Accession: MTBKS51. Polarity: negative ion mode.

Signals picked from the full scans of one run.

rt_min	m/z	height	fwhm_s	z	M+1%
14.73	823.479	1.0e1	4	-	-
14.73	825.480	8.1e0	4	-	-
14.73	879.438	5.7e0	5	-	-
14.74	141.932	7.2e0	4	-	-
14.76	274.790	1.6e1	3	-	-
14.76	452.339	1.1e1	5	-	-
14.76	276.794	9.1e0	5	-	-
14.76	766.457	1.8e1	4	-	-
14.79	134.898	3.2e1	39	-	-
14.79	709.504	1.3e1	3	-	-
14.79	146.939	1.2e1	4	-	-
14.80	137.011	1.5e1	2	-	-
14.80	241.802	7.1e0	5	-	-
14.81	118.935	2.2e1	5	-	-
14.81	839.489	1.7e1	4	-	-
14.81	172.868	1.2e1	7	-	-
14.82	765.442	3.4e1	6	-	-
14.82	325.192	3.1e1	9	-	-
14.82	686.484	1.2e1	5	-	-
14.83	669.501	2.3e1	7	-	-
14.83	965.809	2.2e1	2	-	-
14.83	136.901	1.8e1	4	-	-
14.83	684.515	1.0e1	5	-	-
14.84	344.872	1.0e1	4	-	-
14.87	485.292	3.9e1	12	-	-
14.87	821.474	2.7e1	4	-	-
14.87	447.255	1.5e1	4	-	-
14.88	197.865	1.3e1	2	-	-
14.88	340.859	7.5e0	5	-	-
14.89	216.855	2.6e1	4	-	-
14.89	118.930	1.9e1	6	-	-
14.91	274.797	2.9e1	7	-	-
14.91	837.488	2.7e1	7	-	-
14.91	437.352	1.3e1	5	-	-
14.92	995.571	5.3e1	8	-	-
14.92	451.340	3.4e1	4	-	-
14.92	683.509	3.2e1	7	-	-
14.94	996.559	3.3e1	3	-	-
14.95	174.871	2.4e1	11	-	-
14.96	759.468	5.4e1	8	-	-
14.97	183.863	1.1e1	4	-	-
14.99	113.931	2.3e1	6	-	-
14.99	172.869	1.4e1	6	-	-
15.00	760.481	4.1e1	4	-	-
15.00	697.498	3.6e1	4	-	-
15.00	734.439	2.4e1	8	-	-
15.01	374.711	1.5e1	4	-	-
15.01	283.786	1.2e1	6	-	-
15.02	1106.840	1.9e1	6	-	-
15.02	1133.823	1.3e1	5	-	-
15.03	451.349	4.1e1	3	-	-
15.03	137.011	1.2e1	3	-	-
15.05	176.866	2.5e1	4	-	-
15.06	102.938	2.8e1	17	-	-
15.07	325.188	3.4e1	3	-	-
15.07	142.942	1.6e1	4	-	-
15.08	635.251	2.6e1	3	-	-
15.09	200.862	7.5e1	21	-	-
15.09	651.244	3.8e1	6	-	-
15.10	272.801	2.4e1	5	-	-
15.10	290.786	2.2e1	11	-	-
15.10	176.862	1.8e1	3	-	-
15.10	1119.834	1.6e1	4	-	-
15.10	190.856	1.6e1	4	-	-
15.10	145.928	1.5e1	10	-	-
15.10	684.245	1.1e1	5	-	-
15.11	966.817	2.9e1	7	-	-
15.11	172.868	1.4e1	6	-	-
15.11	669.271	1.4e1	4	-	-
15.11	316.780	1.3e1	3	-	-
15.12	965.797	3.3e1	4	-	-
15.12	667.244	3.8e1	6	-	-
15.12	465.335	3.1e1	4	-	-
15.12	823.483	2.7e1	4	-	-
15.13	572.449	1.0e1	4	-	-
15.14	821.486	3.9e1	9	-	-
15.14	451.342	3.7e1	5	-	-
15.14	966.800	3.1e1	4	-	-
15.14	669.496	2.3e1	6	-	-
15.14	679.414	2.2e1	6	-	-
15.15	708.527	2.2e1	4	-	-
15.16	144.927	7.6e1	71	-	-
15.16	325.195	3.2e1	8	-	-
15.16	839.497	2.6e1	8	-	-
15.16	1119.882	2.4e1	5	-	-
15.16	1106.889	1.8e1	4	-	-
15.16	486.296	1.4e1	2	-	-
15.16	633.348	1.3e1	4	-	-
15.17	761.498	5.0e1	4	-	-
15.17	707.485	2.9e1	3	-	-
15.17	775.495	1.7e1	4	-	-
15.17	999.577	9.1e0	7	-	-
15.18	118.932	3.8e1	11	-	-
15.18	965.809	4.5e1	5	-	-
15.18	698.524	2.2e1	6	-	-
15.18	759.473	1.9e1	4	-	-
15.18	316.789	1.7e1	5	-	-
15.18	997.595	1.4e1	4	-	-
15.19	437.343	2.0e1	4	-	-
15.19	421.237	1.4e1	10	-	-
15.19	735.444	1.2e1	3	-	-
15.19	680.413	9.5e0	4	-	-
15.20	184.870	2.5e1	9	-	-
15.20	283.795	2.1e1	7	-	-
15.20	141.933	1.4e1	5	-	-
15.21	437.353	1.7e1	4	-	-
15.22	965.792	5.5e1	4	-	-
15.23	136.896	2.2e1	10	-	-
15.23	841.508	1.2e1	6	-	-
15.23	201.864	3.3e1	10	-	-
15.23	160.920	1.3e1	4	-	-
15.24	697.510	3.5e1	5	-	-
15.25	451.335	4.5e1	3	-	-
15.25	685.497	2.9e1	6	-	-
15.25	217.858	2.2e1	12	-	-
15.26	142.941	1.7e1	7	-	-
15.26	763.591	1.5e1	5	-	-
15.26	145.931	1.4e1	7	-	-
15.27	706.460	6.2e1	30	-	-
15.27	1120.840	2.3e1	5	-	-
15.27	437.339	1.7e1	5	-	-
15.29	174.867	3.5e1	6	-	-
15.29	1119.862	3.1e1	5	-	-
15.29	260.805	1.2e1	4	-	-
15.29	451.340	5.8e1	4	1	32
15.29	966.801	4.3e1	7	-	-
15.29	1106.869	3.0e1	4	-	-
15.29	184.866	2.3e1	6	-	-
15.29	637.152	1.7e1	5	-	-
15.29	1121.885	1.2e1	4	-	-
15.30	274.795	5.0e1	21	-	-
15.30	965.819	4.5e1	5	-	-
15.30	461.126	3.5e1	4	-	-
15.30	118.933	3.0e1	3	-	-
15.30	1105.881	2.8e1	5	-	-
15.30	383.713	1.5e1	7	-	-
15.31	1134.865	3.6e1	14	-	-
15.31	796.532	2.3e1	6	-	-
15.31	667.514	1.6e1	4	-	-
15.33	102.939	3.1e1	6	-	-
15.33	190.863	1.6e1	5	-	-
15.34	966.808	4.8e1	8	-	-
15.34	325.189	3.8e1	4	-	-
15.34	713.180	3.2e1	4	-	-
15.34	599.439	2.4e1	5	-	-
15.34	183.862	2.0e1	4	-	-
15.34	1048.788	9.1e0	4	-	-
15.35	465.352	4.3e1	7	-	-
15.35	374.717	2.7e1	8	-	-
15.35	276.795	2.4e1	4	-	-
15.36	760.485	5.4e1	6	-	-
15.36	272.795	2.9e1	10	-	-
15.36	559.235	2.6e1	4	-	-
15.36	714.217	1.5e1	3	-	-
15.37	739.201	2.3e1	5	-	-
15.37	679.397	1.6e1	6	-	-
15.38	734.468	1.2e1	4	-	-
15.39	706.465	4.8e1	5	-	-
15.39	274.798	4.6e1	12	-	-
15.39	485.292	4.2e1	27	-	-
15.39	290.783	3.2e1	5	-	-
15.40	480.380	1.9e1	3	-	-
15.40	287.788	1.4e1	3	-	-
15.41	184.873	2.9e1	4	-	-
15.41	283.783	2.0e1	6	-	-
15.41	390.719	1.6e1	5	-	-
15.41	216.858	7.4e1	26	-	-
15.41	713.192	2.8e1	10	-	-
15.41	1033.774	1.6e1	4	-	-
15.42	102.935	2.3e1	7	-	-
15.43	697.493	3.6e1	7	-	-
15.43	201.863	3.3e1	9	-	-
15.44	669.519	4.0e1	5	-	-
15.44	761.491	3.8e1	4	-	-
15.44	396.269	3.3e1	6	-	-
15.44	169.879	1.6e1	5	-	-
15.45	113.930	5.2e1	16	-	-
15.45	465.346	4.6e1	5	-	-
15.46	711.504	4.6e1	19	1	72
15.46	838.499	2.5e1	5	-	-
15.47	807.493	4.4e1	6	-	-
15.47	325.188	3.4e1	6	-	-
15.47	572.429	2.5e1	4	-	-
15.48	707.462	2.5e1	2	-	-
15.48	655.535	2.1e1	3	-	-
15.48	198.869	2.1e1	7	-	-
15.48	765.415	1.9e1	4	-	-
15.48	214.864	1.4e1	8	-	-
15.49	1120.841	3.7e1	7	-	-
15.49	118.932	3.2e1	7	-	-
15.49	849.493	2.5e1	6	-	-
15.49	685.371	1.8e1	4	-	-
15.50	176.865	1.8e1	3	-	-
15.51	759.474	5.6e1	6	-	-
15.51	697.500	4.8e1	9	-	-
15.51	201.858	3.8e1	11	-	-
15.51	160.915	1.2e1	6	-	-
15.52	274.794	4.0e1	8	-	-
15.52	725.515	2.4e1	4	-	-
15.53	759.488	5.9e1	6	-	-
15.53	216.856	7.5e1	4	-	-
15.53	1119.847	4.1e1	11	-	-
15.53	276.794	2.6e1	4	-	-
15.53	299.778	2.3e1	7	-	-
15.55	396.261	1.6e1	6	-	-
15.55	838.448	1.5e1	5	-	-
15.55	1137.792	1.1e1	7	-	-
15.56	1133.863	5.1e1	24	1	88
15.56	569.416	2.7e1	4	-	-
15.56	684.501	1.9e1	4	-	-
15.56	214.860	1.2e1	6	-	-
15.57	174.868	3.8e1	5	-	-
15.57	808.481	1.7e1	4	-	-
15.58	711.513	3.4e1	4	-	-
15.58	374.719	2.8e1	11	-	-
15.58	136.896	1.3e1	4	-	-
15.59	395.273	5.1e1	5	-	-
15.59	683.518	4.9e1	4	-	-
15.59	837.496	3.7e1	12	-	-
15.59	599.456	2.8e1	9	-	-
15.59	174.871	2.8e1	4	-	-
15.59	901.694	1.5e1	3	-	-
15.59	743.586	1.0e1	4	-	-
15.61	101.937	4.2e1	7	-	-
15.61	685.489	3.6e1	10	-	-
15.61	272.799	3.0e1	5	-	-
15.61	217.859	2.3e1	6	-	-
15.61	915.703	2.0e1	8	-	-
15.61	466.706	1.4e1	3	-	-
15.63	134.899	3.2e1	14	-	-
15.63	275.797	1.6e1	3	-	-
15.63	686.473	1.6e1	3	-	-
15.63	316.790	1.5e1	4	-	-
15.64	628.452	6.8e1	12	1	45
15.64	201.859	3.8e1	3	-	-
15.64	967.816	2.5e1	3	-	-
15.64	569.409	2.5e1	4	-	-
15.64	679.407	1.9e1	4	-	-
15.64	198.872	1.8e1	6	-	-
15.64	691.538	1.5e1	6	-	-
15.65	480.375	2.6e1	5	-	-
15.65	1106.860	4.4e1	4	-	-
15.65	791.492	3.7e1	5	-	-
15.65	118.933	3.3e1	5	-	-
15.65	276.792	3.0e1	5	-	-
15.65	102.942	2.7e1	3	-	-
15.66	114.939	4.1e1	6	-	-
15.66	274.796	3.9e1	15	-	-
15.66	791.507	3.6e1	4	-	-
15.66	821.539	2.9e1	5	-	-
15.66	698.501	2.5e1	7	-	-
15.66	713.191	2.4e1	6	-	-
15.66	466.349	2.2e1	7	-	-
15.66	1084.721	1.2e1	4	-	-
15.67	1119.842	4.5e1	5	1	87
15.67	849.523	1.1e1	3	-	-
15.67	202.865	9.1e0	6	-	-
15.68	1049.789	1.7e1	5	-	-
15.68	190.866	1.5e1	9	-	-
15.69	125.932	5.8e1	95	-	-
15.69	1147.872	2.3e1	14	-	-
15.70	805.622	4.1e1	8	-	-
15.70	189.863	1.7e1	4	-	-
15.71	198.867	2.2e1	6	-	-
15.71	183.864	1.9e1	10	-	-
15.71	102.938	3.0e1	6	-	-
15.71	981.806	1.6e1	4	-	-
15.72	685.500	3.7e1	5	-	-
15.72	437.347	3.3e1	9	-	-
15.72	169.877	1.2e1	6	-	-
15.72	801.568	1.0e1	4	-	-
15.73	293.181	2.3e1	5	-	-
15.75	113.929	5.1e1	25	-	-
15.75	1121.847	2.3e1	6	-	-
15.76	1133.857	6.6e1	4	-	-
15.76	683.512	5.0e1	5	-	-
15.76	697.497	4.1e1	4	-	-
15.76	395.266	4.0e1	5	-	-
15.76	283.791	2.6e1	4	-	-
15.76	837.464	2.5e1	6	-	-
15.76	383.717	1.7e1	9	-	-
15.76	1050.781	1.5e1	6	-	-
15.76	263.162	1.0e1	4	-	-
15.77	125.931	4.7e1	4	-	-
15.78	966.813	7.5e1	22	-	-
15.79	465.343	7.1e1	15	-	-
15.79	628.457	3.8e1	4	-	-
15.79	1120.865	3.8e1	3	-	-
15.79	714.180	1.7e1	7	-	-
15.79	807.637	1.7e1	6	-	-
15.79	372.718	1.4e1	4	-	-
15.80	655.530	1.4e1	5	-	-
15.80	1137.880	1.0e1	5	-	-
15.81	669.509	4.1e1	6	-	-
15.81	201.862	4.0e1	10	-	-
15.82	357.163	5.1e1	7	-	-
15.82	979.778	3.4e1	3	-	-
15.82	684.525	2.6e1	5	-	-
15.82	763.573	2.4e1	3	-	-
15.82	1148.860	2.3e1	6	-	-
15.82	573.451	1.5e1	3	-	-
15.82	887.691	1.3e1	4	-	-
15.82	355.168	7.0e1	8	-	-
15.82	102.940	2.8e1	11	-	-
15.83	613.411	3.9e1	4	-	-
15.83	467.334	3.2e1	4	-	-
15.83	325.192	2.6e1	10	-	-
15.83	429.100	2.5e1	5	-	-
15.83	255.233	2.5e1	4	-	-
15.83	446.167	2.0e1	3	-	-
15.83	1117.851	1.4e1	6	-	-
15.83	222.847	1.3e1	5	-	-
15.83	961.580	1.2e1	5	-	-
15.83	813.434	1.0e1	4	-	-
15.83	762.450	1.0e1	6	-	-
15.84	1135.862	4.6e1	7	-	-
15.84	118.934	2.9e1	7	-	-
15.84	725.524	2.6e1	5	-	-
15.84	713.180	2.6e1	9	-	-
15.84	551.094	2.3e1	4	-	-
15.85	1105.873	6.3e1	5	-	-
15.85	805.622	3.7e1	5	-	-
15.85	572.445	3.6e1	3	-	-
15.85	114.942	3.4e1	5	-	-
15.85	670.504	2.6e1	6	-	-
15.85	930.633	1.4e1	6	-	-
15.86	926.246	2.7e1	8	-	-
15.86	255.238	2.0e1	4	-	-
15.86	531.120	1.2e1	2	-	-
15.87	959.606	6.4e1	7	-	-
15.87	1121.854	3.0e1	4	-	-
15.87	198.868	2.8e1	4	-	-
15.87	726.521	1.5e1	3	-	-
15.87	765.593	1.2e1	7	-	-
15.88	713.190	3.6e1	8	-	-
15.88	1107.880	2.4e1	8	-	-
15.89	916.712	2.1e1	6	-	-
15.90	968.809	1.6e1	4	-	-
15.91	806.639	3.0e1	13	-	-
15.91	573.434	1.9e1	8	-	-
15.91	725.508	1.8e1	7	-	-
15.91	714.195	1.8e1	4	-	-
15.91	217.860	1.6e1	8	-	-
15.91	985.780	1.4e1	5	-	-
15.92	466.348	3.1e1	10	-	-
15.92	667.503	2.3e1	3	-	-
15.92	902.686	1.9e1	4	-	-
15.92	1083.746	1.7e1	3	-	-
15.92	383.704	1.6e1	4	-	-
15.92	1195.885	1.2e1	5	-	-
15.93	451.345	7.6e1	5	-	-
15.93	1092.846	2.1e1	3	-	-
15.93	789.540	1.8e1	3	-	-
15.94	283.786	2.8e1	13	-	-
15.94	628.456	2.4e1	14	-	-
15.94	1105.879	6.7e1	3	-	-
15.94	479.368	3.6e1	7	-	-
15.94	572.443	3.3e1	5	-	-
15.94	118.930	2.4e1	12	-	-
15.95	216.861	5.2e1	7	-	-
15.95	1091.869	2.3e1	7	-	-
15.95	1136.864	2.1e1	4	-	-
15.96	959.612	7.5e1	6	-	-
15.96	952.782	2.2e1	4	-	-
15.96	299.787	1.6e1	5	-	-
15.97	713.174	2.8e1	7	-	-
15.97	480.392	1.0e1	4	-	-
15.98	979.775	4.0e1	8	-	-
15.98	293.187	2.6e1	7	-	-
15.98	699.508	2.5e1	7	-	-
15.98	183.862	2.0e1	4	-	-
15.98	1137.903	1.6e1	6	-	-
15.98	136.895	1.6e1	14	-	-
15.99	466.356	3.0e1	4	-	-
15.99	952.811	2.7e1	4	-	-
15.99	197.864	2.1e1	10	-	-
15.99	272.800	1.5e1	3	-	-
16.00	1121.857	3.0e1	4	-	-
16.00	713.190	3.1e1	6	-	-
16.00	701.515	2.5e1	4	-	-
16.01	697.492	4.9e1	7	-	-
16.01	274.795	2.9e1	5	-	-
16.01	1050.827	1.5e1	4	-	-
16.02	706.462	3.5e1	9	-	-
16.03	683.504	6.3e1	20	-	-
16.03	967.807	4.7e1	15	-	-
16.04	1047.811	2.4e1	2	-	-
16.05	1033.779	2.7e1	9	-	-
16.05	839.520	1.5e1	9	-	-
16.06	705.462	6.7e1	9	-	-
16.06	1120.850	5.9e1	4	-	-
16.06	184.868	5.6e1	27	-	-
16.06	670.514	2.1e1	3	-	-
16.06	759.602	1.6e1	5	-	-
16.06	805.641	3.9e1	8	-	-
16.07	521.337	5.9e1	5	-	-
16.07	216.859	3.5e1	4	-	-
16.07	627.461	3.2e1	4	-	-
16.07	325.183	1.6e1	3	-	-
16.07	599.461	1.2e1	5	-	-
